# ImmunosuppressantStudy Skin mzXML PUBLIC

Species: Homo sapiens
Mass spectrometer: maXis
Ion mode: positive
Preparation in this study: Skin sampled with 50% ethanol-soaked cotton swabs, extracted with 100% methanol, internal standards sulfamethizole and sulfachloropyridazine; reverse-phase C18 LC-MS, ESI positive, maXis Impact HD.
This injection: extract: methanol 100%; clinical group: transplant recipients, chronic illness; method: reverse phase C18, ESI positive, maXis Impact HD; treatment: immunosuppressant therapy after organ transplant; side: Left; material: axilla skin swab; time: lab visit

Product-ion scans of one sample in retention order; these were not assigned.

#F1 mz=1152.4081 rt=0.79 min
strong (>30%): 163.0608 325.1136
medium (5-30%): 127.0377 145.0506 146.0551 289.0948 326.1190 327.1210 487.1592 649.2141

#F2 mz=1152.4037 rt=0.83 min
strong (>30%): 163.0607 325.1133
medium (5-30%): 145.0501 289.0913 326.1176 327.1222 487.1666
weak (<5%): 163.0206 205.0708 786.1299

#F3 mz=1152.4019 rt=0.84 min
strong (>30%): 145.0502 163.0609 325.1119
medium (5-30%): 146.0498 326.1129 327.1159 487.1621 488.1660 649.2170
weak (<5%): 289.0911

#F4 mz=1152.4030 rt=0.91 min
strong (>30%): 145.0503 325.1128
medium (5-30%): 127.0385 163.0612 289.0902 326.1161 487.1652
weak (<5%): 146.0543 327.1201 488.1656

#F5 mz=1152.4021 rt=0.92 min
strong (>30%): 145.0506 163.0623 325.1125
medium (5-30%): 127.0411 289.0921 326.1166 487.1663
weak (<5%): 146.0525 327.1157 649.2151

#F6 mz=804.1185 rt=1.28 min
strong (>30%): 183.0988
medium (5-30%): 183.1334 184.1023 602.0140 615.6791 644.0120 669.4284 677.5578 685.4651 712.4995

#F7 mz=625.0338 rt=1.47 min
strong (>30%): 622.0283 623.0311
medium (5-30%): 477.9907 540.0065 558.0127
weak (<5%): 393.9730 415.9728 455.9875 475.9952 541.0082

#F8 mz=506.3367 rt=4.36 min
strong (>30%): 506.3369
medium (5-30%): 125.0956 136.0105 170.9938 189.0695 245.1365 310.9938 353.2079 372.0345 423.1812

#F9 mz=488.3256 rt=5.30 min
strong (>30%): 445.2747 488.3277
medium (5-30%): 93.0731 137.1042 181.0832 220.9932 223.0972 229.1279 413.4790 446.2798

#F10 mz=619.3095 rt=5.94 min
strong (>30%): 393.9719 455.9884 475.9951 477.9920 540.0061 558.0125 619.3076
medium (5-30%): 331.9560 413.9777 415.9751

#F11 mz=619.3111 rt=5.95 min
strong (>30%): 540.0046 558.0165 619.3064
medium (5-30%): 331.9518 353.9550 393.9702 455.9901 475.9960 477.9897 541.0078

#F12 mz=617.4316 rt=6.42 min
strong (>30%): 90.0662 121.1054 227.1249 290.9264 389.8346 391.9725 455.1898 540.0012 545.3388 558.0226

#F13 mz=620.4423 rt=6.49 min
strong (>30%): 540.0063 620.4408
medium (5-30%): 393.9700 415.9708 455.9860 475.9932 477.9853 539.9601 541.0125 558.0157

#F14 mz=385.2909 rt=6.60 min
strong (>30%): 297.2776 385.2902
medium (5-30%): 120.9913 229.1067 251.0338 283.2648 298.2819 299.2910 309.2791 327.0799

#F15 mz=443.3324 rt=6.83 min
strong (>30%): 443.3329
medium (5-30%): 150.0312 309.2777 310.2775
weak (<5%): 101.0606 123.0459 125.0999 128.9422 155.1080 255.1166

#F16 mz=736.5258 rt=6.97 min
strong (>30%): 735.5232 736.5262
weak (<5%): 735.6650 736.3798

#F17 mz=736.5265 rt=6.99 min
strong (>30%): 735.5222 736.5269

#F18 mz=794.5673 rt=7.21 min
strong (>30%): 793.5640 794.5677
weak (<5%): 794.7139

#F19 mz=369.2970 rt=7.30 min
strong (>30%): 369.2964
medium (5-30%): 95.0839 189.0421 191.1095 309.1353 311.2891 324.3249
weak (<5%): 349.2061

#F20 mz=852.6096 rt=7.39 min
strong (>30%): 852.6091
weak (<5%): 173.1558 174.1573 227.1416 231.2020 349.2859 385.1775 540.4158 848.8654 850.6687

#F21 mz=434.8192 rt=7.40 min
strong (>30%): 169.0307 180.0771 245.1116 255.9604 290.1844 311.1624 326.2673 329.2417 371.2437 388.2752

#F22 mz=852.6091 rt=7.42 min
strong (>30%): 852.6090
weak (<5%): 173.1545 174.1569 849.6731

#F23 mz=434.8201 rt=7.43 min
strong (>30%): 117.0902 135.1003 249.1020 311.2221 369.2741 371.2413 387.2706 389.2453 427.3057 429.2890

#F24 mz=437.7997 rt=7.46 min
strong (>30%): 105.0716 427.3136 429.2932 437.7984
medium (5-30%): 145.0989 149.0241 187.1412 329.2741 331.2122 351.1635

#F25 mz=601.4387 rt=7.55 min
strong (>30%): 89.0611 133.0874 177.1134
medium (5-30%): 117.0893 193.0891 221.1372 327.2020 421.2400 523.2778 569.3106

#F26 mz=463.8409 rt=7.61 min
strong (>30%): 117.0922 173.1532 273.1683 311.2163 371.2343 387.2741 389.2502 429.2820 445.3138 447.2979

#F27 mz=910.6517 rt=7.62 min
strong (>30%): 910.6515
weak (<5%): 115.1138 174.1571 906.6976

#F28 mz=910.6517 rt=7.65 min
strong (>30%): 910.6523
weak (<5%): 173.1553

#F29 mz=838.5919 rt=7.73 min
strong (>30%): 838.5945
medium (5-30%): 89.0599 133.0872 242.8481 307.1951 343.1860 365.1564 367.1723 393.1366 576.5212

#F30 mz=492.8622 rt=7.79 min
strong (>30%): 117.0922 173.1542 233.1730
medium (5-30%): 115.1119 369.2648 371.2420 387.2678 427.3000 429.2809 487.3266

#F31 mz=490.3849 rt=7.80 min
strong (>30%): 117.0924 173.1540 429.2817
medium (5-30%): 115.1131 233.1702 311.2167 371.2422 387.2756 445.3134 447.2896

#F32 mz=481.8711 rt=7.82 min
strong (>30%): 115.1142 117.0925 173.1527 369.2653 371.2440
medium (5-30%): 135.1003 175.1353 273.1684 311.2205 429.2819

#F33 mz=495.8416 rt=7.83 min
strong (>30%): 495.8409
medium (5-30%): 311.2195 369.2622
weak (<5%): 117.0926 173.1539 371.2388 387.2698 389.2538 429.2806 447.2947

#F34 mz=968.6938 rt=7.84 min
strong (>30%): 968.6949
weak (<5%): 115.1139 173.1544

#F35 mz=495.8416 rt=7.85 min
strong (>30%): 495.8407
weak (<5%): 231.1947 311.2145 313.2025 369.2645 387.2779 389.2500 429.2838 445.3144 447.2955

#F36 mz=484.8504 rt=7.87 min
strong (>30%): 85.1019 115.0799 117.0889 123.0881 175.1317 200.1559 369.2619 371.2373 427.3060 429.2907

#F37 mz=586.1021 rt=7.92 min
strong (>30%): 83.0768 91.0593 117.0989 256.2354 283.1211 284.2730 285.2831 311.9005 341.1453 378.9884

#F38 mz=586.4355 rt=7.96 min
strong (>30%): 99.0866 131.0859 169.0929 176.1438 184.8889 255.2307 295.1653 349.1774 395.2242 554.3795

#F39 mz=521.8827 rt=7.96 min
strong (>30%): 115.1142 117.0926 173.1548 371.2409 387.2722 429.2806 445.3131
medium (5-30%): 311.2189 369.2641 505.3340

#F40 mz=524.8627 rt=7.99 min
strong (>30%): 524.8622
medium (5-30%): 522.5964
weak (<5%): 115.1108 173.1539 311.2180 369.2614 371.2404 429.2843 445.3136 447.2943

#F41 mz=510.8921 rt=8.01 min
strong (>30%): 117.0912 173.1540 369.2596
medium (5-30%): 115.1130 233.1745 311.2198 371.2431 427.3013 429.2794 485.3492

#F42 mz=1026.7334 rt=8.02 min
strong (>30%): 1026.7341
weak (<5%): 115.1116 173.1542 1022.7775 1023.7844

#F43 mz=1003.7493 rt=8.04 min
strong (>30%): 115.1127 117.0909 173.1551
medium (5-30%): 101.0975 133.0874 159.1403 174.1595 175.1315 231.1964 233.1735

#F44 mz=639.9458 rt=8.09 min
strong (>30%): 89.0610 90.0625 133.0872 177.1117 283.1744 283.2629 309.2828 311.2946 333.1891 421.2385

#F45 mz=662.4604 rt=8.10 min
strong (>30%): 309.2783 310.2846 311.2945
medium (5-30%): 89.0587 133.0862 312.2975 333.1891 377.2057 439.2075 551.3297

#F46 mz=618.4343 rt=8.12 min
strong (>30%): 89.0624 133.0865 177.1119 377.2147 540.0089
medium (5-30%): 221.1396 333.1898 465.2706 475.9981 558.0147

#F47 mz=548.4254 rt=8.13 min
strong (>30%): 115.1132 117.0917 173.1534 298.3470
medium (5-30%): 175.1320 233.1759 311.2197 371.2386 429.2837 546.5938

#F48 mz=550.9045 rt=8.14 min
strong (>30%): 117.0924 173.1537
medium (5-30%): 115.1122 175.1342 231.1966 233.1751 369.2635 371.2404 429.2812 487.3224

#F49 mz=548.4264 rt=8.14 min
strong (>30%): 115.1130 117.0923 173.1537 231.1947
medium (5-30%): 175.1342 233.1773 311.2216 371.2409 387.2711 429.2808

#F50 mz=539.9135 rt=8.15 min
strong (>30%): 115.1126 117.0926 173.1539 231.1945 233.1754 371.2383 487.3217
medium (5-30%): 311.2184 387.2727 485.3484

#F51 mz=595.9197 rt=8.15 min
strong (>30%): 89.0617 133.0882 177.1129 221.1369 283.2641 333.1896
medium (5-30%): 255.2331 269.2469 377.2134 569.3130

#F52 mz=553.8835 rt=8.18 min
strong (>30%): 553.8829
weak (<5%): 115.1122 117.0922 173.1538 369.2602 371.2383 387.2726 429.2811 550.6281 551.6293

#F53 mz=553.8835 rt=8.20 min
strong (>30%): 553.8834
medium (5-30%): 550.6263 551.6310
weak (<5%): 115.1133 173.1537 369.2603 371.2391 387.2711 429.2830 487.3249

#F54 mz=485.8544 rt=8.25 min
strong (>30%): 89.0617 133.0863 177.1135 221.1363 377.2116 481.2613
medium (5-30%): 375.1981 378.2164 421.2427 437.2350

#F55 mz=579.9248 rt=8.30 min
strong (>30%): 115.1131 117.0925 173.1537
medium (5-30%): 175.1333 231.1956 233.1753 369.2602 371.2402 429.2858 543.3886

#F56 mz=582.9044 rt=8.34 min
strong (>30%): 582.9048
weak (<5%): 115.1127 117.0922 173.1544 231.1969 311.2198 369.2605 371.2407 427.3035 429.2823

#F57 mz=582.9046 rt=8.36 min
strong (>30%): 582.9052
weak (<5%): 115.1127 173.1548 311.2198 369.2612 371.2411 429.2832

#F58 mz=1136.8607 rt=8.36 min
strong (>30%): 115.1131 173.1547 231.1960 1136.8602
medium (5-30%): 117.0922 174.1577 175.1340 233.1756 289.2369
weak (<5%): 159.1391

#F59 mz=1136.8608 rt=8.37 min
strong (>30%): 115.1131 173.1545 1136.8604
medium (5-30%): 117.0922 174.1577 175.1332 231.1959 233.1754 289.2381
weak (<5%): 116.1170

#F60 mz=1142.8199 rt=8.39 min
strong (>30%): 1142.8185
weak (<5%): 115.1135 173.1543 174.1560 231.1949 233.1777 1138.8645 1139.8669
